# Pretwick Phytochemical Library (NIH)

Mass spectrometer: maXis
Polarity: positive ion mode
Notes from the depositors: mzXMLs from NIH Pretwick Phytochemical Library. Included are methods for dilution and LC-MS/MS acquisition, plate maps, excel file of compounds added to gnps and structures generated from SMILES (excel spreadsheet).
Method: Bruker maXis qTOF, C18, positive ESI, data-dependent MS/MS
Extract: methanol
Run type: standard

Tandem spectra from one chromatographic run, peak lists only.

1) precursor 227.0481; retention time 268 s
197.1160 38
182.0201 42
172.1240 14
143.0482 57
138.9608 57
136.9074 46
133.0070 19
120.9512 53
115.0550 100

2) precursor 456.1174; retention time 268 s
454.2472 100
378.6519 51
372.0322 42
325.8734 50
302.1527 48
297.0851 54
279.1819 47
278.1638 49
236.9866 47
231.1359 46
227.1232 59
222.1550 52
220.1284 83
217.0087 51
214.1566 49
213.1297 42
207.1290 55
203.0985 45
193.1174 49
191.1092 42
190.0906 42
178.0966 46
176.0788 58
159.1174 47
159.0814 63
142.8864 41
121.0673 53
117.0693 43

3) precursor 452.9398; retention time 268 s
451.2375 100
444.6872 45
424.4090 50
407.2248 45
391.2212 41
378.2531 42
350.1998 51
340.0140 44
337.0482 48
322.0190 50
310.9162 41
247.9917 40
245.1349 45
244.1346 48
231.1284 43
229.9408 52
220.8665 53
217.1231 49
215.0926 42
203.0957 50
185.0616 58
179.1050 43
178.1033 73
176.0841 47
170.1816 50
159.0622 42
151.0872 57
131.0814 47

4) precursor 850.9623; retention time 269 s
807.9928 27
785.1528 18
678.5518 21
651.7386 15
643.1599 18
620.7908 23
597.7126 18
550.8105 20
525.9944 24
522.0899 14
458.0060 20
441.2942 15
439.1102 25
438.1144 53
437.1158 100
433.1873 18
409.9903 24
406.9493 37
404.8882 25
368.8787 22
363.0269 20
350.8892 24
322.9125 19
318.9868 21
288.9226 17
276.0746 15
255.1093 30
99.1236 16

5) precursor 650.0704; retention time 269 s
648.3641 24
647.8118 24
590.9828 38
566.6927 19
529.1167 17
523.8240 21
523.2137 20
439.1102 27
437.1148 33
403.9517 33
394.1120 28
382.8383 23
345.0534 26
319.0580 20
306.9005 19
291.8631 27
289.9452 29
246.0395 35
238.1708 36
236.1626 100
224.0546 23
175.0293 23
171.0420 16
157.9797 26
156.9482 24
153.9136 24
133.0596 34
117.0757 34

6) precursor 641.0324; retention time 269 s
624.2917 9
622.2595 8
497.4487 14
489.1032 8
478.7662 8
477.7390 11
453.0699 9
442.0847 7
437.1731 11
437.1190 12
406.0424 6
394.8354 11
381.1073 10
341.2188 8
339.3024 6
330.8721 14
319.8370 10
318.8482 10
314.1183 12
313.1169 16
301.2055 9
282.0893 6
229.0031 6
228.1307 11
227.1236 100
225.1075 10
158.9643 9
120.9885 12

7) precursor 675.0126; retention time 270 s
613.0298 6
553.9914 5
541.0682 7
455.1397 5
449.0628 5
437.1208 7
418.0450 7
414.1188 6
406.9172 5
397.1087 6
390.1118 5
387.0869 5
320.1040 5
307.7588 6
280.1305 6
265.1433 8
262.8183 7
262.1465 11
262.1121 30
261.1485 19
261.1110 100
259.1337 5
258.1926 6
231.0618 6
166.0322 8
159.0547 5
141.0864 9
107.8934 7

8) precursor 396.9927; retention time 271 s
379.1198 47
338.1106 50
337.0332 23
324.1045 22
323.0969 29
320.1086 33
306.0844 27
297.0726 31
289.0853 30
284.0984 35
283.0854 25
283.0617 30
282.1594 22
282.0916 100
281.0739 24
278.0590 26
275.0738 23
267.0728 38
263.0659 22
249.0110 22
239.0609 27
229.0508 49
185.0611 31
181.9878 23
161.9948 22
154.0643 21
147.9987 31
110.9768 27

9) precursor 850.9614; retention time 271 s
707.8209 16
677.7690 17
629.7637 21
510.8772 15
455.1226 17
452.8623 16
444.4521 18
439.1310 17
438.1258 79
437.2063 21
437.1163 100
436.9233 18
436.1719 84
435.9338 20
429.1289 20
406.1701 19
395.1794 16
381.1328 17
379.1089 16
375.2359 18
360.8799 15
336.9016 17
322.1618 15
301.9244 15
293.8555 18
254.9122 20
173.9907 16
135.0068 20

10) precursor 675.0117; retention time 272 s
623.0093 24
545.5634 8
496.8495 21
473.2774 13
472.0702 19
470.8256 20
438.1473 24
437.1397 22
436.9899 18
426.8068 22
414.8039 13
392.8289 14
380.8625 25
370.8422 6
363.1406 26
324.9471 16
284.9209 17
263.1216 15
262.1495 9
262.1121 23
261.1397 37
261.1102 100
257.1351 19
187.1031 18
108.0526 5
107.9699 25

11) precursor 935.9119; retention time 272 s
892.5690 33
842.2056 33
831.7148 36
793.7812 31
726.2604 68
669.7101 32
660.7577 34
621.1627 37
527.2184 39
522.0807 36
521.4028 47
506.1295 33
440.1200 42
438.1181 100
437.1288 72
436.1827 47
418.8510 34
365.1117 39
323.1486 43
323.0412 32
291.1970 41
283.9240 37
248.0289 36
236.1631 31
225.1582 42
150.0102 44
134.9976 38
107.9657 48

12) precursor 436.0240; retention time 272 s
420.1447 19
406.1646 72
405.1422 23
404.1484 32
390.1353 22
382.1656 21
373.7340 18
368.8521 17
363.1395 27
362.1370 100
349.1069 22
324.1264 26
323.1348 60
322.1419 38
307.1201 30
306.1119 19
291.1024 21
278.0624 17
272.0879 26
246.1024 21
245.1034 19
236.0837 19
230.0750 23
214.0821 25
202.0818 27
187.0745 51
176.0730 17
174.0617 21

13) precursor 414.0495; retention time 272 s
355.1650 7
354.1705 48
338.1422 14
323.1482 8
322.1415 19
306.1128 16
305.1215 7
291.1076 7
283.0957 8
229.0508 11
209.0991 13
208.0971 67
192.0736 14
191.0698 100
185.0601 20
177.0512 14
176.0469 68
165.0912 33
161.0639 7
151.0744 7
150.0684 14
148.0525 11
145.0660 30
135.0805 8
135.0449 13
120.0552 7
117.0723 7
103.0577 7

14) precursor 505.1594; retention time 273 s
490.7553 59
476.9447 23
474.0313 38
471.5581 9
436.1667 21
405.1327 79
404.1638 66
393.1407 77
368.2178 49
362.8033 25
362.1515 49
360.0789 100
347.1154 79
321.1268 57
306.1618 36
285.0924 57
269.9221 51
263.0862 66
245.1412 62
221.1417 83

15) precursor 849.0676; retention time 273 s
437.1737 28
436.1725 100
407.1647 6
406.1592 8
404.1504 7
362.1313 11
322.1455 6

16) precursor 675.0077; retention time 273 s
616.8846 30
616.1729 11
588.0449 57
570.7937 85
565.1351 40
542.3553 66
537.3895 60
535.1450 81
524.8450 62
524.7994 70
501.7862 87
491.3507 100
465.9690 13
464.8250 57
460.1809 96
440.8930 51
436.4577 55
424.2205 77
404.8042 66
398.8717 68
381.1074 77
304.9337 49
284.0449 51
261.1593 81
164.9288 49
164.0430 64
157.0081 68
139.8233 11

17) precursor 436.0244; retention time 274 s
420.1378 14
408.1670 12
407.1657 21
406.1623 92
405.1490 19
404.1494 18
392.1409 16
382.1612 31
363.1414 15
362.1359 65
324.1214 15
323.1346 43
322.1424 100
307.1191 30
306.1088 17
292.1021 15
291.1026 15
263.1028 22
246.1070 12
245.1018 26
232.0898 12
216.1047 13
214.0833 18
202.0850 37
190.0828 14
188.0792 15
187.0705 21
174.0610 12

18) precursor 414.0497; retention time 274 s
355.1700 7
354.1700 28
339.1459 5
338.1376 10
324.1217 6
322.1424 13
209.1001 4
208.0965 58
192.0750 18
191.0704 100
177.0504 10
176.0470 57
166.0971 6
165.0919 32
150.0686 7
148.0527 20
147.0440 6
135.0793 6
105.0691 5

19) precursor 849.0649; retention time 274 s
437.1757 32
436.1719 100
406.1604 10
404.1471 9
362.1341 8
322.1430 6

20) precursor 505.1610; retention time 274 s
496.3221 54
495.9852 57
488.0125 60
480.7631 41
466.9258 46
449.2951 59
446.2796 51
442.7003 41
436.1704 100
414.1113 51
413.2693 55
407.1584 55
405.0287 49
404.1359 41
382.1690 44
322.0585 72
313.9347 54
302.9318 40
288.0709 57
265.1272 55
263.8358 46
262.2476 51
252.8701 40
240.9124 46
213.0601 79
206.0792 74
195.2372 61
175.0452 42

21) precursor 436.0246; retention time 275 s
407.1619 17
406.1608 64
405.1476 11
404.1497 21
392.1407 14
391.1345 17
390.1317 16
382.1617 27
364.1501 12
363.1382 40
362.1366 98
354.1731 21
349.0997 19
340.1535 19
324.1246 15
323.1297 32
322.1437 100
308.1261 23
307.1176 18
306.1126 27
292.1112 18
263.1022 13
246.1017 14
245.1025 33
214.0835 12
202.0826 26
190.0862 16
187.0728 41

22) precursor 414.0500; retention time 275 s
355.1686 11
354.1700 35
339.1458 8
338.1370 12
322.1424 13
217.0853 8
209.1001 9
208.0965 60
192.0745 11
191.0706 100
190.0866 5
177.0486 8
176.0468 69
166.0928 4
165.0909 32
150.0665 8
148.0515 17
147.0452 9
135.0794 5
133.0638 4
133.0288 5
103.0557 7

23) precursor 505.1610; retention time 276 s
502.3969 59
463.4183 60
460.8555 57
454.6556 53
439.1768 56
438.1681 74
437.1725 100
436.1914 60
407.1660 77
406.1546 66
404.1356 63
385.0611 60
373.1415 49
368.4124 60
362.1703 59
353.7769 63
325.1623 69
317.8325 54
314.2237 60
313.2049 67
295.7555 63
284.8944 59
272.2157 89
265.1983 60
261.0337 69
244.9292 79
158.9266 50
151.0774 51

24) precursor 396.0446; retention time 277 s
355.1658 47
340.1496 39
339.1409 32
338.1399 68
325.1084 33
324.1939 40
324.1178 49
322.3904 38
322.1401 32
320.1290 100
311.1196 39
310.1514 49
309.1498 53
309.1253 51
308.1288 35
308.0974 38
307.0851 45
290.1043 32
280.8770 40
265.1042 48
263.0827 42
221.0143 38
218.0653 37
181.1028 53
160.1458 45
159.1022 31
158.0947 31
155.9747 33

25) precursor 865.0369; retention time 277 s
844.9337 18
731.9996 10
703.7651 14
658.7023 10
539.8278 16
534.8222 18
500.1331 13
499.0565 13
485.9651 15
472.1478 19
456.2567 15
456.1250 15
454.1462 13
453.1883 24
453.1448 14
452.1430 100
452.0789 19
446.4009 14
438.1804 15
437.1764 21
436.1659 25
406.1632 16
389.8089 15
361.7726 16
281.2440 28
192.8527 12
171.9568 21
146.0920 16

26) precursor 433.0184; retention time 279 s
431.2659 16
421.1717 14
406.1591 97
404.1457 49
391.1330 22
390.1326 22
382.1651 55
363.1431 28
362.1344 100
356.4058 14
340.1490 36
323.1264 36
322.1432 100
307.1217 26
306.1105 33
296.2861 14
278.1043 17
277.0825 15
246.0989 14
245.1031 51
228.0640 14
215.0837 14
202.0791 29
187.0697 46
175.0634 16
125.8659 14
107.0474 15
97.9185 14

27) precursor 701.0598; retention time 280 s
687.2834 48
658.2627 52
653.2171 52
598.1888 55
582.7182 42
563.1063 58
543.9230 40
499.1896 69
462.2661 40
438.1593 68
436.1651 100
423.1465 52
422.1507 74
421.1346 56
406.1261 47
398.0209 39
385.1427 73
334.8513 48
301.0912 94
291.7471 63
273.1028 65
267.0682 61
245.1004 44
227.9529 37
219.2159 71
207.0857 45
157.0802 60
131.0721 42

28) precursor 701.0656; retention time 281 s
686.2609 43
685.2557 38
577.7374 52
576.9245 52
526.9668 39
462.2615 49
447.1540 37
436.1726 51
423.1739 52
423.1483 54
422.1582 66
420.1389 38
418.1708 46
404.1314 41
368.9549 44
363.1290 44
327.8991 50
289.1288 63
287.1086 45
273.0992 43
249.1019 45
246.1017 38
245.1005 100
239.0717 60
229.0819 98
220.9314 54
207.9087 35
154.0914 40

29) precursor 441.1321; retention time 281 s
295.8855 47
263.1818 42
262.1805 74
233.1478 36
221.1362 41
220.1303 82
219.1394 45
218.1917 41
216.1800 40
191.1065 100
190.9558 54
190.1152 43
189.1152 46
188.1102 70
178.0965 49
177.0944 35
176.0809 36
166.0892 39
165.0897 65
164.0811 38
162.0953 53
161.1296 45
161.0780 95
160.0911 85
150.8230 42
146.0944 48
140.9728 51
131.0767 38

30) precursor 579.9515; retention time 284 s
518.7983 13
453.2438 20
440.8304 33
439.2314 27
438.2223 30
421.1435 27
383.1773 16
373.8687 36
365.1423 23
355.1673 29
298.8717 34
287.1494 32
276.8458 49
250.1745 40
237.2074 5
219.1234 86
218.1221 100
211.9286 30
190.9203 14
189.0931 8
174.0643 28
151.0530 47
123.8756 35

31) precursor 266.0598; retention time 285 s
231.1465 19
220.0242 46
189.1204 27
184.1151 78
179.0357 12
176.0678 48
165.0948 37
163.1138 31
156.9806 48
155.0044 41
150.1029 47
149.1291 13
149.0999 27
147.1162 20
145.1050 30
143.0910 55
139.0512 44
136.0448 41
135.0808 52
131.0859 43
129.0694 43
128.8984 43
123.0771 52
121.0629 43
117.0714 42
116.0572 55
107.0453 42
105.0695 100

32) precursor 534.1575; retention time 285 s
448.1184 7
413.0828 9
371.2639 8
369.0697 7
307.1584 9
297.9295 7
289.1255 7
276.8721 9
272.8795 11
267.1562 8
262.1475 7
261.1450 11
251.1794 50
250.1774 100
250.1339 10
248.7754 7
247.1238 7
244.1605 8
221.0350 8
207.0687 8
203.1523 12
196.0722 8
184.9613 10
163.1316 8
160.9882 7
145.1002 7
140.9610 9
133.0667 11

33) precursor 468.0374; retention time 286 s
437.1729 53
420.1431 67
410.1594 80
406.1385 75
403.0959 73
331.1978 53
325.0618 58
323.1163 33
318.9156 64
310.9505 49
307.1654 56
297.0884 51
290.9253 9
287.1169 58
273.1853 84
262.1443 76
261.1456 89
251.1890 75
242.0875 67
237.9281 87
229.0844 60
228.0163 95
225.8246 16
218.0331 71
204.0753 93
161.1094 100

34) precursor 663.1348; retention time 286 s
569.0449 4
455.7554 4
454.1677 5
439.6942 4
439.3483 5
438.7306 5
438.4805 4
438.1698 13
437.1736 14
436.1728 100
436.0542 7
434.9909 8
420.1349 4
386.9145 4
321.9653 5
286.1013 4
268.1754 5
250.1680 5
246.1112 4
245.0933 5
244.0921 7
233.0840 5
216.1001 4
161.0361 4
159.0421 6
145.9477 4

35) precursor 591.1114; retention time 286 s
442.2107 5
310.3482 5
308.1584 13
307.1512 58
297.1334 5
277.0281 5
272.0749 5
264.1884 6
263.1628 8
262.1492 15
261.1469 100
261.0694 5
260.8026 5
248.1295 8
247.1301 10
243.2132 5
242.8905 5
234.0827 7
229.9108 6
206.1421 5
181.1299 6
164.1145 5
163.1109 11
161.1324 6
157.0980 5
145.1024 9
136.9285 5
107.0846 5

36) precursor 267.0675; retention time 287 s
180.0878 22
175.1483 23
165.0958 25
159.1100 27
158.0715 34
156.0893 22
155.0580 23
154.8461 23
151.0810 34
149.0935 66
148.1248 26
146.0723 23
145.1003 44
143.0793 22
141.0841 22
137.0963 36
136.0426 24
133.1006 46
133.0691 23
131.0890 23
130.0809 40
129.0704 32
128.0634 33
121.1006 41
121.0669 29
119.0867 38
105.0719 100
103.0552 24

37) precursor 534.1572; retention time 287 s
362.1328 5
358.7925 5
314.1958 9
312.0827 6
308.1537 7
307.1513 6
293.0342 7
275.1035 10
265.0236 4
262.1414 8
261.1494 14
252.8512 6
252.1776 6
251.1847 19
250.1762 100
247.1273 12
236.7510 9
209.9631 7
190.9891 7
163.1104 14
149.9470 6
124.9879 6
115.9844 8

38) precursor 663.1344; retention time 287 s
549.1027 6
438.1817 11
437.2661 5
437.1711 30
436.6743 4
436.2792 5
436.1716 100
434.2073 6
410.4421 5
408.2556 6
394.0649 5
339.1598 5
308.1398 5
307.1533 5
305.9044 5
293.1024 6
290.0234 6
280.9675 5
279.1157 5
277.1143 5
262.1557 4
246.0990 5
245.0975 5
230.0798 5
215.8670 7
190.0678 6
187.0788 5
124.0995 5

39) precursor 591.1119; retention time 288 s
456.1342 4
413.4839 4
308.1537 7
307.1548 43
305.1077 4
263.1525 7
262.1508 17
261.1472 100
248.1394 4
247.1232 6
179.1435 6
170.1090 4
163.1137 11
163.0759 5
133.1013 4

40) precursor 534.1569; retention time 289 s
476.1052 10
452.1473 17
444.2470 17
436.1711 28
430.2811 13
412.0686 11
351.0349 27
341.1860 23
323.1274 13
307.1483 13
306.7717 8
306.7473 19
303.1259 13
301.0815 17
290.8883 11
261.1337 27
259.0986 13
254.1060 20
252.7405 10
251.1777 42
250.1773 100
226.8909 21
221.0826 21
219.1250 15
216.8916 19
191.0111 7
189.0960 24
133.0806 20

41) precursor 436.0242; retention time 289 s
408.8667 63
405.1646 60
390.1438 49
363.1293 48
339.1514 58
338.1449 57
307.1097 58
298.2148 75
298.0945 56
291.9753 51
290.9221 54
265.0623 45
263.7096 55
245.1076 62
244.9698 61
244.0829 48
203.0813 44
202.0832 100
189.0767 45
187.0679 75
185.0562 48
182.1060 46
174.0665 93
164.0762 46
159.0371 49
158.0672 61
149.0611 43
139.0301 54

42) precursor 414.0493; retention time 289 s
355.1633 7
354.1678 30
338.1399 15
324.1231 10
322.1430 16
320.1173 5
310.1564 5
209.0999 7
208.0959 51
193.0717 5
192.0746 16
191.0706 100
190.0869 6
177.0921 5
177.0487 8
176.0468 80
166.0941 5
165.0894 37
150.0677 11
148.0529 14
135.0808 13
130.0435 4
121.0637 5
107.0513 4
105.0695 7
103.0564 5

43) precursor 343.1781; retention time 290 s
325.9022 11
253.0061 5
242.2393 5
241.2293 9
240.2325 100
237.8300 8
207.0574 8
199.0291 8
183.1792 9
163.1444 10
163.0758 10
143.1530 7
114.1292 9
109.1020 8

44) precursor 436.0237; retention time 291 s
433.2456 52
424.1675 55
420.1416 62
407.1665 100
404.1520 69
394.0649 71
390.1200 45
331.1367 64
309.1362 74
307.1448 50
304.8714 88
295.9510 55
286.0915 50
276.8492 59
273.0836 60
267.9346 76
258.0809 53
245.0966 86
229.0786 52
215.8904 52
203.2122 79
195.1066 41
190.0606 53
187.0707 64
149.0272 59
143.0864 71
125.9867 60
113.9507 47

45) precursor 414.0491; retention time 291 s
356.1531 12
355.1725 12
355.1482 15
354.1727 16
339.1427 15
338.1375 37
324.1236 15
322.1458 22
320.1323 15
209.1009 12
208.0985 70
193.0806 12
191.0711 100
190.0922 12
176.0460 65
165.0905 44
163.0773 19
162.0355 11
161.0616 11
150.0677 18
149.0588 11
148.0506 24
147.9891 12
147.0922 13
134.0743 18
124.8522 11
108.0506 11
105.0675 10

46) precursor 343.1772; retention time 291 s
271.1466 24
255.1223 22
253.3167 12
243.2473 17
241.2359 53
240.2320 100
240.1809 26
240.0575 26
229.0546 13
198.9928 21
165.1795 24
165.1564 22
155.9128 29
135.0000 15
123.9399 35
123.1170 20
95.1129 24

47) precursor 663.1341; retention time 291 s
644.3875 8
539.0751 8
538.0914 7
512.0840 10
507.2404 8
495.2719 9
455.1995 10
438.1936 11
437.1721 13
436.2252 8
436.1728 100
432.8770 10
432.2106 7
392.8648 8
383.1502 8
369.2231 7
348.9126 9
334.9359 9
302.1357 7
293.0137 9
265.9279 9
245.0978 10
218.0539 8
217.1145 11
211.1327 9
187.0761 8
175.0900 8
107.9679 7

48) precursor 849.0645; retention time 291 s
845.4152 19
816.6487 29
808.0378 16
807.9916 38
747.7271 20
663.2778 12
604.2658 26
582.7963 26
580.7273 22
564.8564 18
552.7698 31
550.9184 23
517.8832 23
500.2095 11
439.9994 19
437.1704 29
436.1728 100
360.9370 18
360.8160 19
335.1799 35
333.1680 15
322.1336 22
281.7186 13
227.9264 21
211.0083 27
158.9695 18
140.0789 19
132.9957 32

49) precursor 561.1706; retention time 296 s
523.1861 54
500.3289 25
496.8049 44
487.3301 75
481.2644 44
476.1348 79
456.8138 70
434.3725 21
402.1094 54
386.9300 67
366.8744 49
360.8646 68
340.7959 49
332.1039 67
315.2404 9
313.8990 100
303.1150 19
292.8907 68
277.1735 61
276.9316 63
236.9711 56
234.8954 56
213.1063 33
209.0610 60
175.0765 79
153.0949 67
136.9493 58
97.0989 91

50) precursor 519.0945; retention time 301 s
499.8048 25
491.1351 41
440.8141 37
433.2003 32
398.0259 49
391.0525 39
352.8497 4
344.3736 4
330.0983 36
303.1535 38
293.1741 36
289.1531 13
285.8123 28
273.0608 47
272.1440 28
271.8092 10
271.1335 100
176.2058 31
175.8573 28
156.9859 26
133.9845 26
121.0675 22

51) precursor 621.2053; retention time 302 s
619.3792 67
619.3297 60
619.2306 66
616.6530 57
615.7341 55
611.5876 75
591.2304 57
577.3273 57
545.3737 72
535.7535 70
523.2373 58
480.4755 66
451.0606 55
438.2021 57
437.1196 61
359.1773 70
346.8526 69
338.0905 55
332.2243 67
326.1075 100
303.1399 57
291.1839 55
289.2310 55
246.0898 61
226.7622 61
150.0251 78
147.0079 55
97.0109 60
